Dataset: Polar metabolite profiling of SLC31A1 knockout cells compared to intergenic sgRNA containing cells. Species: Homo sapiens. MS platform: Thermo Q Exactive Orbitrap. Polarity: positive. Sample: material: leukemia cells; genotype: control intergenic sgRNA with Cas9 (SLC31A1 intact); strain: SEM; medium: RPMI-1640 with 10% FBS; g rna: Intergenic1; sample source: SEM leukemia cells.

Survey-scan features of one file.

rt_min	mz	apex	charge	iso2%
7.58	102.055	1.1e7	-	-
7.58	192.087	4.8e6	-	-
7.60	169.061	1.0e7	-	-
7.60	150.076	7.4e6	1	-
7.60	230.077	6.2e6	1	-
7.60	186.087	2.7e6	1	-
7.63	187.071	3.8e7	1	1
7.63	192.108	2.1e7	-	-
7.63	182.081	1.3e7	1	-
7.63	145.100	7.4e6	-	-
7.63	174.085	6.5e6	-	-
7.63	136.076	5.7e6	1	-
7.63	290.087	5.1e6	1	-
7.63	165.055	4.5e6	1	-
7.63	273.108	3.3e6	-	-
7.65	130.068	3.2e6	-	-
7.69	206.102	4.6e6	-	-
7.69	128.071	2.5e6	1	-
7.71	185.092	2.7e7	1	-
7.71	118.086	9.6e6	-	-
7.77	189.087	1.7e8	1	1
7.77	171.076	4.6e7	1	-
7.77	153.066	1.8e7	1	-
7.77	257.077	3.3e6	1	-
7.79	217.082	4.8e7	1	1
7.79	233.113	6.3e6	1	-
7.81	252.108	1.6e7	1	2
7.81	191.102	4.3e6	-	-
7.84	199.071	3.3e6	1	-
7.84	227.102	2.8e6	1	-
7.86	162.112	2.9e7	1	-
7.86	292.102	6.2e6	1	-
7.88	294.082	5.2e6	1	-
7.88	225.087	2.5e6	1	-
7.90	246.108	6.8e6	1	20
7.92	146.118	7.3e6	1	-
7.92	202.071	4.7e6	-	-
7.94	234.097	1.8e7	-	-
7.94	278.087	5.7e6	-	-
7.94	194.066	4.0e6	1	-
7.96	274.103	4.1e7	1	-
7.96	102.055	1.1e7	-	-
7.96	230.113	9.4e6	1	-
7.96	130.050	5.4e6	1	-
7.96	89.034	2.6e6	-	-
7.98	201.087	2.5e7	1	-
7.98	183.076	3.2e6	1	-
8.00	245.113	2.7e6	1	-
8.00	170.045	2.4e6	-	-
8.02	204.087	2.3e7	1	1
8.02	236.076	7.7e6	1	-
8.02	226.071	3.4e6	1	-
8.02	212.056	3.0e6	-	-
8.04	229.082	1.6e7	1	-
8.07	243.097	2.6e7	1	1
8.07	175.108	5.0e6	-	-
8.09	316.102	1.3e7	1	2
8.09	160.060	3.0e6	-	-
8.11	188.103	2.5e6	-	-
8.13	249.108	1.4e7	1	-
8.13	256.045	2.9e6	1	-
8.15	261.108	8.7e6	1	-
8.15	224.076	8.1e6	1	-
8.15	104.071	5.8e6	-	-
8.21	102.055	8.2e6	-	-
8.23	149.027	4.0e6	1	7
8.23	141.066	3.3e6	-	-
8.23	242.066	3.2e6	1	-
8.25	166.053	3.4e7	1	-
8.25	225.048	8.7e6	1	-
8.27	158.092	4.3e6	1	-
8.27	172.067	3.1e6	-	-
8.28	199.071	4.4e6	1	-
8.28	149.035	3.3e6	-	-
8.30	203.066	3.8e8	1	1
8.30	185.056	2.0e8	1	1
8.30	167.045	1.1e8	1	-
8.30	137.035	8.3e7	1	-
8.30	155.045	2.3e7	1	-
8.30	139.050	8.2e6	1	-
8.30	144.066	6.6e6	1	-
8.30	123.055	5.4e6	1	-
8.30	109.040	2.6e6	-	-
8.30	204.064	2.4e6	-	-
8.32	121.040	1.2e7	1	-
8.34	187.071	7.2e6	1	-
8.34	203.056	3.3e6	-	-
8.36	214.071	4.5e7	1	-
8.40	162.076	2.7e7	1	-
8.40	171.113	7.1e6	-	-
8.40	286.092	4.8e6	1	-
8.42	160.060	1.4e7	1	-
8.42	392.118	1.3e7	1	4
8.42	102.055	1.0e7	-	-
8.42	247.058	7.1e6	1	-
8.42	142.050	6.1e6	-	-
8.44	236.076	4.3e7	1	1
8.44	178.071	1.4e7	1	-
8.44	346.113	3.1e6	1	-
8.44	314.053	2.6e6	-	-
8.46	217.082	5.1e7	1	-
8.46	293.098	1.8e7	1	-
8.46	232.081	7.0e6	1	-
8.46	143.045	6.5e6	1	-
8.46	298.093	5.4e6	1	-
8.46	266.087	3.7e6	1	24
8.48	244.081	1.0e7	1	-
8.48	323.012	4.0e6	1	-
8.48	174.076	4.0e6	1	-
8.49	320.097	1.5e7	1	2
8.49	262.092	5.1e6	-	-
8.49	130.050	4.1e6	1	-
8.49	257.113	2.9e6	1	-
8.51	104.071	6.7e6	1	-
8.51	150.076	4.1e6	-	-
8.59	216.087	3.9e6	1	-
8.59	259.092	3.1e6	1	-
8.61	219.097	2.2e8	1	1
8.61	212.095	1.1e8	1	5
8.61	264.108	7.5e6	1	-
8.61	153.066	5.4e6	1	-
8.61	276.107	4.0e6	1	12
8.61	251.123	2.6e6	-	-
8.63	212.055	2.8e7	1	-
8.63	201.087	1.9e7	1	-
8.63	192.087	8.8e6	1	12
8.63	183.076	7.9e6	1	-
8.63	206.102	5.6e6	1	-
8.63	257.065	4.5e6	1	-
8.63	277.103	4.1e6	1	-
8.63	223.092	3.3e6	-	-
8.63	239.139	2.8e6	1	-
8.65	156.029	5.4e6	-	-
8.65	294.118	3.5e6	1	-
8.65	248.076	3.1e6	-	-
8.65	191.066	2.9e6	-	-
8.67	203.055	4.2e6	1	-
8.67	304.102	4.0e6	1	-
8.70	208.082	3.3e7	1	1
8.70	238.092	2.9e7	1	2
8.70	190.071	2.7e7	1	-
8.70	274.092	6.0e6	1	-
8.70	172.060	5.9e6	1	-
8.70	230.066	3.9e6	1	-
8.70	322.113	2.9e6	1	-
8.70	280.102	2.8e6	1	-
8.72	220.081	1.7e7	1	-
8.72	272.076	6.1e6	-	-
8.72	186.040	4.1e6	-	-
8.72	206.066	3.5e6	-	-
8.74	256.081	1.2e7	1	-
8.74	218.113	8.0e6	1	-
8.74	140.034	2.6e6	-	-
8.80	170.045	2.2e7	1	-
8.82	120.066	2.1e7	1	-
8.82	74.060	2.9e6	-	-
8.82	288.107	2.5e6	-	-
8.84	156.077	2.1e7	1	-
8.84	125.076	9.1e6	-	-
8.84	102.055	8.3e6	-	-
8.84	133.080	2.5e6	-	-
8.84	269.113	2.4e6	1	-
8.86	165.088	3.5e7	-	-
8.88	118.079	7.5e6	-	-
8.88	336.089	4.0e6	-	-
8.88	280.092	3.0e6	1	-
8.90	441.162	1.8e7	1	3
8.90	133.069	9.5e6	-	-
8.90	124.999	3.0e6	-	-
8.92	258.110	5.9e8	1	1
8.92	132.076	9.0e7	1	1
8.92	390.059	5.3e6	-	-
8.92	184.073	4.6e6	1	-
8.92	104.107	3.0e6	-	-
8.92	259.108	2.5e6	-	-
8.95	159.076	2.4e6	-	-
8.97	132.066	2.1e8	1	1
8.97	86.060	7.9e6	1	-
8.97	233.077	6.7e6	-	-
8.97	258.099	3.1e6	-	-
8.97	198.040	2.8e6	1	-
9.01	129.066	5.7e6	1	-
9.01	114.055	2.9e6	-	-
9.03	90.055	2.3e7	1	-
9.03	222.097	1.9e7	1	1
9.03	94.062	7.7e6	-	-
9.03	200.055	5.3e6	1	-
9.05	160.060	3.4e6	-	-
9.07	242.066	3.6e6	1	-
9.09	333.086	3.8e7	1	4
9.09	247.092	1.7e7	1	1
9.09	268.102	1.3e7	1	-
9.09	282.118	1.1e7	1	3
9.09	250.092	1.0e7	1	2
9.09	178.071	9.3e6	1	3
9.09	192.087	7.7e6	1	-
9.11	155.045	9.0e6	1	3
9.11	173.056	4.3e6	1	-
9.11	408.113	3.2e6	1	-
9.11	294.118	2.4e6	1	-
9.13	252.108	4.1e6	-	-
9.16	170.058	3.7e7	1	-
9.16	248.035	2.5e6	-	-
9.20	348.070	2.9e6	1	-
9.22	120.066	4.5e7	1	1
9.22	146.092	2.3e7	1	-
9.22	74.060	4.1e6	-	-
9.26	266.087	4.3e6	1	-
9.26	332.561	2.4e6	2	-
9.28	131.053	1.9e7	-	-
9.28	664.115	9.3e6	1	6
9.28	123.055	2.7e6	1	-
9.32	130.050	3.7e8	1	1
9.32	147.076	3.2e8	1	1
9.32	131.053	2.2e7	1	-
9.34	84.044	2.3e7	1	-
9.34	171.076	1.6e7	1	-
9.34	101.071	8.2e6	1	-
9.34	104.107	2.8e6	-	-
9.36	249.108	1.6e7	1	-
9.36	312.092	2.8e6	1	-
9.37	148.080	1.8e7	1	-
9.41	126.022	1.8e7	1	5
9.41	133.061	1.7e7	-	-
9.45	104.107	2.8e7	1	-
9.45	168.029	2.6e6	1	-
9.47	268.103	9.1e6	1	-
9.47	238.092	4.9e6	1	-
9.47	87.055	2.5e6	-	-
9.49	192.087	1.2e7	1	-
9.51	220.082	2.7e6	1	-
9.53	90.055	1.7e7	1	-
9.55	263.087	7.1e6	1	-
9.57	104.107	2.6e7	-	-
9.57	190.071	1.1e7	1	-
9.57	222.097	3.8e6	-	-
9.59	106.050	1.3e7	1	-
9.59	118.086	1.2e7	-	-
9.59	104.071	9.6e6	1	-
9.61	208.082	4.5e6	1	-
9.61	96.044	3.0e6	-	-
9.62	182.045	3.9e6	1	-
9.64	200.055	4.1e7	1	1
9.64	180.087	2.5e7	1	1
9.64	144.066	1.6e7	1	-
9.64	298.113	6.0e6	1	3
9.64	233.077	5.1e6	-	-
9.66	162.076	9.5e7	1	1
9.70	290.098	4.3e6	1	-
9.72	399.144	1.3e7	1	3
9.72	76.039	4.4e6	-	-
9.72	252.108	3.3e6	1	-
9.72	186.077	2.9e6	-	-
9.76	84.044	1.1e7	-	-
9.78	185.071	4.7e6	-	-
9.78	184.084	4.4e6	-	-
9.80	184.080	9.3e6	-	-
9.80	395.161	2.6e6	-	-
9.82	184.082	1.3e7	-	-
9.82	136.060	6.9e6	-	-
9.82	184.062	6.1e6	-	-
9.82	184.142	3.2e6	-	-
9.82	216.063	2.6e6	-	-
9.84	148.060	1.9e8	1	1
9.84	367.139	5.8e7	1	2
9.84	84.044	1.8e7	1	-
9.84	427.105	4.3e6	1	-
9.85	184.073	1.8e9	1	1
9.85	130.050	9.3e7	1	1
9.85	102.055	1.6e7	1	-
9.85	125.000	1.5e7	1	-
9.85	185.071	6.0e6	-	-
9.85	154.074	3.7e6	-	-
9.85	98.984	3.2e6	-	-
9.87	262.050	6.1e7	1	2
9.93	131.118	5.3e6	1	-
9.95	159.076	2.4e6	-	-
10.01	136.060	4.6e7	1	1
10.01	206.055	7.7e6	-	-
10.03	90.055	4.2e6	1	-
10.03	398.082	2.7e6	-	-
10.05	505.069	3.9e7	1	9
10.05	508.073	4.5e6	1	9
10.05	134.045	3.7e6	1	-
10.07	328.123	4.9e6	1	-
10.07	176.055	3.1e6	1	-
10.08	428.036	4.0e6	1	4
10.08	194.066	2.4e6	-	-
10.10	268.102	2.9e6	1	-
10.14	220.081	6.7e6	1	-
10.16	250.092	9.4e6	1	2
10.16	192.087	6.2e6	-	-
10.18	178.071	4.0e6	1	-
10.20	118.086	7.0e6	-	-
10.20	222.097	3.6e6	-	-
10.22	205.082	1.0e7	1	-
10.28	120.066	1.2e7	-	-
10.28	118.086	6.8e6	-	-
10.28	102.055	4.8e6	-	-
10.30	166.071	2.9e8	1	1
10.35	230.066	3.3e7	1	1
10.41	322.113	2.5e6	1	-
10.43	215.055	3.7e6	1	-
10.43	318.082	2.4e6	1	-
10.45	233.065	3.9e6	1	-
10.53	208.082	2.8e6	-	-
10.55	104.071	3.1e6	-	-
10.56	224.076	1.0e7	1	1
10.56	248.076	3.6e6	1	-
10.58	284.097	1.7e7	1	2
10.64	266.087	6.6e6	1	-
10.64	231.011	2.6e6	1	-
10.66	238.092	1.7e7	1	2
10.68	314.108	1.3e7	1	-
10.74	275.087	3.1e6	1	-
10.78	128.034	1.0e7	1	-
10.80	169.097	3.7e6	1	-
10.80	172.024	2.7e6	1	-
10.83	254.087	2.2e7	1	2
10.83	308.097	9.0e6	1	-
10.85	246.061	4.3e6	1	-
10.87	272.076	1.0e7	1	-
10.87	338.108	3.2e6	1	-
10.95	278.087	3.1e6	1	-
10.97	368.118	3.6e6	1	-
10.97	617.947	2.7e6	-	-
10.99	508.003	2.4e7	1	3
10.99	529.971	3.3e6	1	17
10.99	617.822	2.4e6	2	-
11.03	172.060	2.8e6	1	-
11.05	236.076	2.2e7	1	1
11.08	284.097	1.5e7	1	2
11.10	249.060	2.4e6	-	-
11.12	314.108	1.7e7	1	2
11.12	219.050	5.0e6	1	-
11.12	330.103	4.2e6	1	-
11.14	335.058	3.1e6	1	-
11.16	206.066	1.4e7	1	1
11.16	228.050	3.1e6	1	-
11.18	142.050	3.4e6	1	-
11.20	210.061	6.7e6	1	-
11.24	180.050	4.5e6	1	-
11.28	191.066	3.5e6	1	-
11.35	710.219	3.2e6	-	-
11.37	258.061	3.1e6	1	-
11.37	177.051	2.9e6	-	-
11.39	264.071	2.0e7	1	2
11.39	710.076	4.6e6	-	-
11.39	134.045	3.1e6	-	-
11.41	709.933	4.5e6	-	-
11.43	251.087	4.4e6	1	-
11.47	305.098	5.0e6	1	-
11.47	709.790	3.2e6	-	-
11.49	180.087	1.5e7	-	-
11.53	242.642	3.6e6	2	-
11.64	260.040	2.8e6	1	-
11.66	271.056	3.8e6	1	5
11.68	162.076	2.5e7	1	1
11.68	199.108	6.5e6	1	-
11.70	180.087	2.7e7	1	1
11.72	126.055	2.4e6	-	-
11.74	144.066	2.4e6	-	-
11.83	278.087	3.4e7	1	2
11.91	180.087	2.2e7	-	-
11.95	239.139	2.7e6	-	-
12.05	210.061	9.3e6	1	-
12.05	193.034	4.8e6	1	-
12.05	484.975	2.5e6	1	-
12.10	215.016	4.4e6	1	-
12.20	264.071	2.4e6	1	-
12.34	250.056	2.5e6	1	-
12.36	245.027	3.1e6	1	-
12.53	155.081	3.6e6	1	-
12.76	104.071	3.0e6	-	-
12.84	171.113	5.2e6	-	-
13.02	180.087	7.5e6	-	-
13.19	171.113	4.3e6	-	-
13.19	215.102	3.0e6	-	-
13.39	171.113	4.3e6	-	-
13.47	185.092	2.9e6	-	-
13.74	171.113	4.6e6	-	-
13.78	155.127	4.7e6	-	-
13.82	171.113	4.8e6	-	-
13.82	137.103	3.3e6	-	-
13.84	344.058	1.6e7	1	2
13.84	322.076	1.5e7	1	2
13.84	360.032	3.2e6	1	6
13.96	245.113	4.0e6	-	-
14.06	171.113	4.1e6	-	-
14.31	175.119	1.4e8	1	-
14.31	158.092	3.0e6	-	-
14.37	185.127	5.5e7	-	-
14.37	184.124	2.7e6	-	-
14.49	113.071	7.1e6	1	-
14.64	171.113	3.8e6	-	-
14.86	180.087	2.5e6	-	-
14.88	118.086	5.3e6	-	-
15.02	118.086	6.3e6	-	-
15.02	171.113	4.2e6	-	-
15.12	171.113	4.0e6	-	-
